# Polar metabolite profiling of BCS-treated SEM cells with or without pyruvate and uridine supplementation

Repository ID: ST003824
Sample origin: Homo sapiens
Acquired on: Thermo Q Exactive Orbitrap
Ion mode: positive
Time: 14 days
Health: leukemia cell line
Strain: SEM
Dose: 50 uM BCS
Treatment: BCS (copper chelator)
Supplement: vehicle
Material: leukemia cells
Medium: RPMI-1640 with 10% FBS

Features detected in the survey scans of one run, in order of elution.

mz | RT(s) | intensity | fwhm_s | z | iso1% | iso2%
188.055 | 356 | 6.4e4 | 36 | - | - | -
193.133 | 356 | 6.1e4 | 87 | - | - | -
229.042 | 356 | 6.0e4 | 12 | - | - | -
85.028 | 356 | 5.5e4 | 16 | - | - | -
372.990 | 356 | 5.5e4 | 34 | - | - | -
242.086 | 356 | 5.4e4 | 16 | - | - | -
459.068 | 356 | 5.4e4 | 28 | - | - | -
156.138 | 356 | 5.1e4 | 13 | - | - | -
222.096 | 356 | 5.0e4 | 13 | - | - | -
277.199 | 356 | 4.8e4 | 16 | - | - | -
174.112 | 356 | 4.4e4 | 24 | - | - | -
285.205 | 356 | 4.3e4 | 10 | - | - | -
436.929 | 357 | 1.5e5 | 21 | - | - | -
231.097 | 357 | 1.5e5 | 25 | - | - | -
338.154 | 357 | 8.6e4 | 18 | - | - | -
139.050 | 357 | 7.8e4 | 30 | - | - | -
279.092 | 357 | 6.2e4 | 98 | - | - | -
189.039 | 357 | 5.6e4 | 33 | - | - | -
118.050 | 357 | 4.8e4 | 19 | - | - | -
684.194 | 357 | 4.7e4 | 60 | - | - | -
98.984 | 357 | 4.6e4 | 41 | - | - | -
169.122 | 357 | 4.2e4 | 10 | - | - | -
197.117 | 357 | 3.9e4 | 43 | - | - | -
263.075 | 359 | 4.1e5 | 22 | - | - | -
245.065 | 359 | 1.5e5 | 24 | - | - | -
410.071 | 359 | 1.3e5 | 4 | - | - | -
131.081 | 359 | 7.8e4 | 37 | - | - | -
151.008 | 359 | 5.5e4 | 29 | - | - | -
207.123 | 359 | 5.3e4 | 16 | - | - | -
611.178 | 359 | 5.1e4 | 13 | - | - | -
185.117 | 359 | 5.0e4 | 55 | - | - | -
304.247 | 359 | 4.8e4 | 91 | - | - | -
294.205 | 359 | 4.4e4 | 15 | - | - | -
186.112 | 359 | 4.1e4 | 35 | - | - | -
116.107 | 359 | 4.1e4 | 30 | - | - | -
244.190 | 360 | 3.3e5 | 82 | - | - | -
224.076 | 360 | 1.8e5 | 27 | - | - | -
200.164 | 360 | 8.5e4 | 87 | - | - | -
434.332 | 360 | 7.6e4 | 56 | - | - | -
276.195 | 360 | 6.3e4 | 21 | - | - | -
71.085 | 360 | 4.5e4 | 79 | - | - | -
195.137 | 360 | 4.1e4 | 135 | - | - | -
213.112 | 360 | 4.0e4 | 16 | - | - | -
343.293 | 360 | 3.9e4 | 24 | - | - | -
758.558 | 360 | 3.9e4 | 9 | - | - | -
127.072 | 362 | 5.0e5 | 15 | - | - | -
836.904 | 362 | 2.3e5 | 40 | 1 | 45 | 31
187.180 | 362 | 1.5e5 | 66 | - | - | -
210.060 | 362 | 1.3e5 | 31 | - | - | -
300.200 | 362 | 6.4e4 | 152 | - | - | -
762.587 | 362 | 6.3e4 | 50 | - | - | -
344.226 | 362 | 5.8e4 | 61 | - | - | -
648.456 | 362 | 5.7e4 | 47 | - | - | -
203.062 | 362 | 5.7e4 | 27 | - | - | -
227.138 | 362 | 5.5e4 | 52 | - | - | -
396.964 | 362 | 5.5e4 | 28 | - | - | -
152.070 | 362 | 5.3e4 | 97 | - | - | -
115.050 | 362 | 5.3e4 | 13 | - | - | -
83.085 | 362 | 4.9e4 | 60 | - | - | -
233.174 | 362 | 4.7e4 | 44 | - | - | -
254.107 | 362 | 4.4e4 | 27 | - | - | -
175.148 | 362 | 3.9e4 | 46 | - | - | -
192.050 | 363 | 3.2e5 | 33 | - | - | -
162.076 | 363 | 3.1e5 | 18 | - | - | -
133.099 | 363 | 1.6e5 | 18 | - | - | -
172.133 | 363 | 1.4e5 | 198 | - | - | -
404.979 | 363 | 1.3e5 | 24 | - | - | -
680.472 | 363 | 1.1e5 | 58 | - | - | -
198.148 | 363 | 8.8e4 | 38 | - | - | -
80.049 | 363 | 8.6e4 | 40 | - | - | -
214.180 | 363 | 8.3e4 | 81 | - | - | -
247.042 | 363 | 7.3e4 | 24 | - | - | -
394.168 | 363 | 6.3e4 | 13 | - | - | -
168.089 | 363 | 6.2e4 | 18 | - | - | -
363.170 | 363 | 6.0e4 | 55 | - | - | -
438.376 | 363 | 5.7e4 | 10 | - | - | -
830.898 | 363 | 5.7e4 | 82 | - | - | -
268.172 | 363 | 5.6e4 | 13 | - | - | -
165.113 | 363 | 5.6e4 | 51 | - | - | -
421.319 | 363 | 5.4e4 | 52 | - | - | -
794.539 | 363 | 5.4e4 | 15 | - | - | -
235.153 | 363 | 5.4e4 | 59 | - | - | -
230.138 | 363 | 5.1e4 | 55 | - | - | -
126.091 | 363 | 4.6e4 | 76 | - | - | -
297.241 | 363 | 4.6e4 | 40 | - | - | -
354.334 | 363 | 4.5e4 | 76 | - | - | -
270.115 | 363 | 4.4e4 | 27 | - | - | -
338.017 | 363 | 4.0e4 | 40 | - | - | -
294.115 | 363 | 3.8e4 | 71 | - | - | -
295.056 | 363 | 3.8e4 | 55 | - | - | -
176.139 | 365 | 4.7e5 | 16 | - | - | -
146.980 | 365 | 2.6e5 | 139 | - | - | -
91.107 | 365 | 1.6e5 | 19 | - | - | -
203.081 | 365 | 1.2e5 | 54 | - | - | -
74.086 | 365 | 1.0e5 | 18 | - | - | -
261.155 | 365 | 9.3e4 | 16 | - | - | -
852.878 | 365 | 7.8e4 | 30 | - | - | -
200.128 | 365 | 7.5e4 | 73 | - | - | -
415.027 | 365 | 7.3e4 | 19 | - | - | -
228.122 | 365 | 6.0e4 | 61 | - | - | -
123.040 | 365 | 5.8e4 | 34 | - | - | -
115.075 | 365 | 5.6e4 | 64 | - | - | -
264.079 | 365 | 5.6e4 | 21 | - | - | -
384.293 | 365 | 5.1e4 | 91 | - | - | -
164.066 | 365 | 5.0e4 | 39 | - | - | -
248.169 | 365 | 4.9e4 | 38 | - | - | -
235.080 | 365 | 4.7e4 | 10 | - | - | -
281.138 | 365 | 4.3e4 | 65 | - | - | -
395.997 | 365 | 4.3e4 | 16 | - | - | -
746.563 | 365 | 4.3e4 | 47 | - | - | -
213.148 | 365 | 3.8e4 | 21 | - | - | -
172.116 | 366 | 1.6e5 | 177 | - | - | -
370.231 | 366 | 1.5e5 | 21 | - | - | -
138.122 | 366 | 1.3e5 | 19 | - | - | -
118.080 | 366 | 8.8e4 | 16 | - | - | -
193.158 | 366 | 7.7e4 | 67 | - | - | -
517.419 | 366 | 7.3e4 | 21 | - | - | -
146.044 | 366 | 6.3e4 | 24 | - | - | -
631.046 | 366 | 6.2e4 | 36 | - | - | -
391.000 | 366 | 5.4e4 | 6 | - | - | -
180.145 | 366 | 5.3e4 | 16 | - | - | -
515.411 | 366 | 5.1e4 | 35 | - | - | -
810.594 | 366 | 4.8e4 | 10 | - | - | -
319.080 | 366 | 4.7e4 | 16 | - | - | -
136.075 | 366 | 4.6e4 | 66 | - | - | -
200.037 | 366 | 4.5e4 | 74 | - | - | -
196.060 | 366 | 4.4e4 | 22 | - | - | -
179.063 | 366 | 4.4e4 | 62 | - | - | -
211.132 | 366 | 4.1e4 | 12 | - | - | -
253.179 | 366 | 4.1e4 | 79 | - | - | -
134.117 | 368 | 2.1e5 | 28 | - | - | -
118.089 | 368 | 2.0e5 | 19 | - | - | -
132.106 | 368 | 1.7e5 | 12 | - | - | -
194.084 | 368 | 1.4e5 | 44 | - | - | -
132.061 | 368 | 9.8e4 | 13 | - | - | -
247.087 | 368 | 6.0e4 | 37 | - | - | -
73.065 | 368 | 5.7e4 | 162 | - | - | -
198.112 | 368 | 5.3e4 | 35 | - | - | -
308.068 | 368 | 4.5e4 | 10 | - | - | -
233.914 | 368 | 4.0e4 | 40 | - | - | -
295.210 | 369 | 8.3e4 | 158 | - | - | -
323.143 | 369 | 8.2e4 | 15 | - | - | -
139.075 | 369 | 8.1e4 | 9 | - | - | -
338.087 | 369 | 6.1e4 | 28 | - | - | -
294.081 | 369 | 5.3e4 | 27 | - | - | -
137.065 | 369 | 4.6e4 | 76 | - | - | -
336.324 | 369 | 4.4e4 | 64 | - | - | -
630.043 | 371 | 2.4e5 | 39 | - | - | -
155.054 | 371 | 1.5e5 | 15 | - | - | -
320.076 | 371 | 1.4e5 | 28 | - | - | -
516.036 | 371 | 1.1e5 | 33 | - | - | -
90.066 | 371 | 1.1e5 | 15 | - | - | -
132.108 | 371 | 1.0e5 | 19 | - | - | -
274.273 | 371 | 8.4e4 | 63 | - | - | -
377.248 | 371 | 7.8e4 | 18 | - | - | -
207.123 | 371 | 6.4e4 | 31 | - | - | -
433.037 | 371 | 6.2e4 | 13 | - | - | -
137.112 | 371 | 5.6e4 | 12 | - | - | -
267.194 | 371 | 5.5e4 | 24 | - | - | -
253.154 | 371 | 5.3e4 | 59 | - | - | -
277.199 | 371 | 4.7e4 | 53 | - | - | -
216.195 | 371 | 4.3e4 | 70 | - | - | -
326.252 | 371 | 4.2e4 | 38 | - | - | -
247.166 | 372 | 3.0e5 | 153 | - | - | -
157.169 | 372 | 1.5e5 | 33 | - | - | -
327.076 | 372 | 4.7e4 | 69 | - | - | -
215.066 | 372 | 4.3e4 | 33 | - | - | -
71.085 | 372 | 3.9e4 | 18 | - | - | -
342.058 | 374 | 7.4e4 | 31 | - | - | -
248.148 | 374 | 6.2e4 | 19 | - | - | -
245.193 | 374 | 5.6e4 | 79 | - | - | -
112.075 | 374 | 4.8e4 | 16 | - | - | -
219.174 | 374 | 4.4e4 | 7 | - | - | -
283.189 | 374 | 4.4e4 | 70 | - | - | -
283.174 | 375 | 4.0e4 | 74 | - | - | -
197.153 | 375 | 3.7e4 | 27 | - | - | -
90.055 | 377 | 2.2e5 | 30 | - | - | -
72.044 | 377 | 1.4e5 | 43 | - | - | -
185.164 | 377 | 7.9e4 | 39 | - | - | -
145.072 | 377 | 6.7e4 | 13 | - | - | -
400.252 | 377 | 4.9e4 | 52 | - | - | -
138.076 | 378 | 2.9e5 | 28 | - | - | -
170.096 | 378 | 2.0e5 | 435 | 1 | 22 | -
89.059 | 378 | 8.1e4 | 209 | - | - | -
239.086 | 378 | 7.5e4 | 18 | - | - | -
211.096 | 378 | 5.8e4 | 57 | - | - | -
164.091 | 378 | 5.2e4 | 9 | - | - | -
820.910 | 378 | 4.8e4 | 40 | - | - | -
210.112 | 378 | 4.1e4 | 22 | - | - | -
203.102 | 380 | 4.2e5 | 42 | 1 | 8 | -
216.086 | 380 | 6.1e4 | 27 | - | - | -
103.955 | 380 | 5.1e4 | 84 | - | - | -
140.070 | 380 | 4.2e4 | 19 | - | - | -
179.063 | 380 | 3.7e4 | 21 | - | - | -
235.168 | 380 | 3.7e4 | 10 | - | - | -
221.091 | 381 | 1.9e5 | 55 | - | - | -
293.195 | 381 | 6.3e4 | 73 | - | - | -
806.933 | 381 | 5.8e4 | 27 | - | - | -
388.252 | 381 | 5.3e4 | 47 | - | - | -
174.123 | 381 | 5.2e4 | 12 | - | - | -
233.174 | 381 | 5.1e4 | 118 | - | - | -
506.254 | 381 | 4.8e4 | 55 | - | - | -
186.148 | 381 | 4.4e4 | 16 | - | - | -
365.204 | 381 | 4.3e4 | 57 | - | - | -
133.086 | 381 | 4.1e4 | 74 | - | - | -
143.072 | 381 | 4.0e4 | 15 | - | - | -
202.107 | 381 | 3.9e4 | 16 | - | - | -
482.403 | 381 | 3.8e4 | 7 | - | - | -
143.081 | 383 | 2.0e5 | 27 | - | - | -
132.080 | 383 | 1.2e5 | 16 | - | - | -
156.064 | 383 | 1.2e5 | 24 | - | - | -
101.115 | 383 | 4.9e4 | 60 | - | - | -
177.054 | 383 | 4.9e4 | 72 | - | - | -
162.112 | 383 | 4.4e4 | 12 | - | - | -
137.096 | 383 | 4.3e4 | 45 | - | - | -
146.060 | 384 | 2.6e5 | 19 | - | - | -
119.081 | 384 | 2.4e5 | 34 | - | - | -
159.091 | 384 | 2.0e5 | 18 | - | - | -
107.065 | 384 | 1.2e5 | 21 | - | - | -
151.057 | 384 | 8.1e4 | 18 | - | - | -
138.091 | 384 | 7.0e4 | 44 | - | - | -
130.065 | 384 | 6.2e4 | 28 | - | - | -
276.194 | 384 | 5.7e4 | 45 | - | - | -
87.104 | 384 | 4.4e4 | 18 | - | - | -
611.178 | 384 | 4.2e4 | 42 | - | - | -
117.057 | 384 | 3.8e4 | 6 | - | - | -
157.071 | 386 | 2.3e5 | 19 | - | - | -
160.017 | 386 | 2.1e5 | 21 | - | - | -
156.066 | 386 | 1.6e5 | 16 | - | - | -
144.080 | 386 | 1.5e5 | 18 | - | - | -
118.065 | 386 | 1.5e5 | 18 | - | - | -
170.060 | 386 | 7.5e4 | 16 | - | - | -
227.078 | 386 | 6.7e4 | 16 | - | - | -
782.952 | 386 | 5.1e4 | 52 | - | - | -
438.376 | 386 | 4.0e4 | 45 | - | - | -
258.169 | 386 | 3.9e4 | 16 | - | - | -
758.211 | 386 | 3.8e4 | 53 | - | - | -
233.076 | 387 | 4.4e5 | 43 | - | - | -
155.075 | 387 | 2.0e5 | 21 | - | - | -
367.003 | 387 | 1.9e5 | 7 | - | - | -
275.086 | 387 | 1.6e5 | 7 | - | - | -
257.076 | 387 | 1.3e5 | 7 | - | - | -
166.071 | 387 | 1.2e5 | 7 | - | - | -
186.076 | 387 | 1.2e5 | 33 | - | - | -
201.087 | 387 | 8.0e4 | 9 | - | - | -
102.057 | 387 | 7.5e4 | 21 | - | - | -
221.112 | 387 | 7.1e4 | 21 | - | - | -
400.241 | 387 | 6.8e4 | 53 | - | - | -
337.103 | 387 | 5.8e4 | 24 | - | - | -
124.023 | 387 | 5.4e4 | 22 | - | - | -
448.348 | 387 | 4.8e4 | 10 | - | - | -
368.261 | 387 | 4.3e4 | 45 | - | - | -
215.138 | 387 | 4.2e4 | 48 | - | - | -
182.190 | 387 | 4.2e4 | 12 | - | - | -
438.218 | 387 | 3.9e4 | 44 | - | - | -
169.014 | 387 | 3.9e4 | 36 | - | - | -
137.045 | 389 | 3.9e5 | 19 | - | - | -
184.006 | 389 | 1.4e5 | 74 | - | - | -
204.086 | 389 | 1.3e5 | 30 | - | - | -
805.938 | 389 | 6.3e4 | 40 | - | - | -
154.086 | 389 | 5.7e4 | 78 | - | - | -
111.059 | 389 | 5.7e4 | 21 | - | - | -
91.039 | 389 | 4.6e4 | 13 | - | - | -
330.007 | 389 | 4.2e4 | 44 | - | - | -
248.169 | 389 | 4.2e4 | 32 | - | - | -
410.372 | 389 | 3.8e4 | 48 | - | - | -
151.055 | 389 | 3.8e4 | 16 | - | - | -
140.044 | 390 | 3.8e5 | 19 | - | - | -
157.078 | 390 | 7.6e4 | 18 | - | - | -
218.110 | 390 | 6.8e4 | 159 | - | - | -
172.067 | 390 | 6.6e4 | 24 | - | - | -
108.060 | 390 | 6.4e4 | 13 | - | - | -
157.064 | 390 | 6.1e4 | 21 | - | - | -
91.054 | 390 | 5.6e4 | 39 | - | - | -
311.117 | 390 | 4.9e4 | 9 | - | - | -
152.128 | 390 | 4.6e4 | 78 | - | - | -
515.411 | 390 | 4.3e4 | 13 | - | - | -
241.059 | 390 | 4.1e4 | 7 | - | - | -
289.136 | 390 | 4.0e4 | 9 | - | - | -
279.179 | 390 | 3.8e4 | 41 | - | - | -
415.096 | 390 | 3.8e4 | 7 | - | - | -
128.107 | 390 | 3.7e4 | 10 | - | - | -
105.056 | 390 | 3.7e4 | 10 | - | - | -
461.356 | 392 | 1.1e5 | 105 | - | - | -
237.195 | 392 | 5.8e4 | 63 | - | - | -
445.380 | 392 | 5.4e4 | 68 | - | - | -
788.936 | 392 | 3.8e4 | 20 | - | - | -
156.079 | 393 | 1.4e5 | 12 | - | - | -
178.086 | 393 | 6.6e4 | 20 | - | - | -
196.126 | 393 | 5.3e4 | 75 | - | - | -
112.075 | 393 | 4.2e4 | 30 | - | - | -
147.080 | 393 | 3.8e4 | 12 | - | - | -
408.969 | 395 | 1.6e5 | 33 | - | - | -
804.936 | 395 | 1.3e5 | 43 | - | - | -
391.001 | 395 | 5.8e4 | 38 | - | - | -
252.049 | 395 | 4.5e4 | 60 | - | - | -
272.185 | 395 | 3.9e4 | 88 | - | - | -
118.122 | 396 | 1.6e5 | 18 | - | - | -
214.070 | 396 | 7.8e4 | 33 | - | - | -
159.076 | 396 | 7.5e4 | 24 | - | - | -
252.997 | 396 | 3.9e4 | 33 | - | - | -
684.194 | 396 | 3.9e4 | 45 | - | - | -
396.965 | 396 | 3.8e4 | 24 | - | - | -
388.985 | 398 | 7.6e4 | 35 | - | - | -
282.119 | 399 | 6.8e4 | 15 | - | - | -
772.962 | 401 | 1.1e5 | 26 | 1 | 41 | -
326.252 | 401 | 4.0e4 | 42 | - | - | -
178.122 | 402 | 4.3e5 | 29 | 1 | 12 | -
90.091 | 402 | 2.7e5 | 18 | - | - | -
375.005 | 402 | 1.0e5 | 30 | - | - | -
170.117 | 402 | 9.5e4 | 45 | - | - | -
232.081 | 402 | 7.6e4 | 41 | - | - | -
202.016 | 404 | 6.1e4 | 51 | - | - | -
146.044 | 404 | 5.3e4 | 36 | - | - | -
203.175 | 405 | 1.1e5 | 76 | - | - | -
150.112 | 405 | 4.5e4 | 32 | - | - | -
189.993 | 405 | 4.2e4 | 20 | - | - | -
304.050 | 407 | 1.7e5 | 50 | - | - | -
182.027 | 407 | 1.3e5 | 68 | - | - | -
372.990 | 407 | 6.5e4 | 27 | - | - | -
102.127 | 408 | 5.8e5 | 33 | - | - | -
359.011 | 408 | 2.0e5 | 41 | - | - | -
232.042 | 408 | 2.0e5 | 30 | - | - | -
204.134 | 408 | 1.1e5 | 15 | - | - | -
424.943 | 408 | 4.5e4 | 35 | - | - | -
205.104 | 410 | 3.3e5 | 14 | - | - | -
190.012 | 410 | 5.7e4 | 14 | - | - | -
153.053 | 410 | 5.5e4 | 12 | - | - | -
228.097 | 410 | 3.9e4 | 39 | - | - | -
161.164 | 411 | 5.9e5 | 30 | 1 | 9 | -
173.164 | 411 | 1.7e5 | 14 | - | - | -
145.072 | 411 | 1.4e5 | 11 | - | - | -
133.072 | 411 | 1.3e5 | 14 | - | - | -
227.086 | 413 | 2.3e5 | 14 | - | - | -
134.081 | 413 | 1.1e5 | 18 | - | - | -
159.149 | 413 | 6.8e4 | 11 | - | - | -
261.120 | 413 | 5.0e4 | 27 | - | - | -
345.085 | 414 | 1.7e5 | 26 | 1 | 25 | -
148.096 | 417 | 2.4e5 | 21 | - | - | -
124.024 | 419 | 1.5e5 | 23 | - | - | -
457.302 | 419 | 7.3e4 | 87 | - | - | -
115.123 | 419 | 5.5e4 | 20 | - | - | -
252.122 | 419 | 3.9e4 | 21 | - | - | -
397.142 | 419 | 3.7e4 | 11 | - | - | -
130.086 | 420 | 1.6e5 | 36 | - | - | -
300.068 | 420 | 7.4e4 | 20 | - | - | -
162.997 | 420 | 6.8e4 | 15 | - | - | -
174.997 | 420 | 6.6e4 | 18 | - | - | -
214.143 | 422 | 4.7e5 | 11 | 1 | 13 | -
444.377 | 422 | 1.6e5 | 140 | - | - | -
162.008 | 422 | 7.1e4 | 35 | - | - | -
142.035 | 422 | 6.4e4 | 30 | - | - | -
722.503 | 422 | 5.6e4 | 87 | - | - | -
255.008 | 422 | 4.9e4 | 18 | - | - | -
120.070 | 422 | 4.7e4 | 9 | - | - | -
358.195 | 422 | 4.5e4 | 24 | - | - | -
328.010 | 422 | 3.7e4 | 39 | - | - | -
247.092 | 423 | 5.8e5 | 6 | - | - | -
185.092 | 423 | 4.8e5 | 14 | - | - | -
418.959 | 423 | 4.5e5 | 6 | - | - | -
249.107 | 423 | 3.7e5 | 8 | - | - | -
165.087 | 423 | 3.0e5 | 6 | - | - | -
181.028 | 423 | 2.8e5 | 32 | - | - | -
138.048 | 423 | 2.7e5 | 6 | - | - | -
814.927 | 423 | 2.5e5 | 8 | - | - | -
231.097 | 423 | 2.1e5 | 6 | - | - | -
434.933 | 423 | 1.7e5 | 8 | - | - | -
440.941 | 423 | 1.5e5 | 18 | - | - | -
176.139 | 423 | 1.3e5 | 17 | - | - | -
166.071 | 423 | 1.3e5 | 6 | - | - | -
278.086 | 423 | 8.7e4 | 17 | - | - | -
183.061 | 423 | 7.3e4 | 29 | - | - | -
85.028 | 423 | 4.7e4 | 21 | - | - | -
216.122 | 423 | 3.8e4 | 6 | - | - | -
456.915 | 423 | 3.8e4 | 9 | - | - | -
124.024 | 425 | 1.5e5 | 9 | - | - | -
206.077 | 425 | 1.4e5 | 35 | - | - | -
166.122 | 425 | 7.5e4 | 9 | - | - | -
222.054 | 425 | 7.4e4 | 26 | - | - | -
309.040 | 425 | 5.0e4 | 30 | - | - | -
367.091 | 427 | 1.7e5 | 23 | - | - | -
140.002 | 427 | 1.6e5 | 29 | - | - | -
157.133 | 427 | 6.4e4 | 38 | - | - | -
177.087 | 427 | 6.2e4 | 9 | - | - | -
89.107 | 427 | 5.9e4 | 27 | - | - | -
217.154 | 427 | 4.1e4 | 15 | - | - | -
286.248 | 427 | 4.0e4 | 48 | - | - | -
129.138 | 427 | 3.8e4 | 18 | - | - | -
241.079 | 428 | 3.2e5 | 8 | - | - | -
103.039 | 428 | 1.2e5 | 21 | - | - | -
224.039 | 428 | 6.4e4 | 17 | - | - | -
132.095 | 428 | 5.8e4 | 9 | - | - | -
184.144 | 428 | 4.3e4 | 10 | - | - | -
234.076 | 430 | 5.8e5 | 12 | 1 | 8 | -
413.139 | 430 | 2.5e5 | 9 | - | - | -
410.966 | 430 | 1.7e5 | 12 | - | - | -
204.043 | 430 | 1.5e5 | 24 | - | - | -
214.032 | 430 | 1.5e5 | 35 | - | - | -
600.072 | 430 | 1.4e5 | 7 | - | - | -
792.932 | 430 | 8.6e4 | 7 | - | - | -
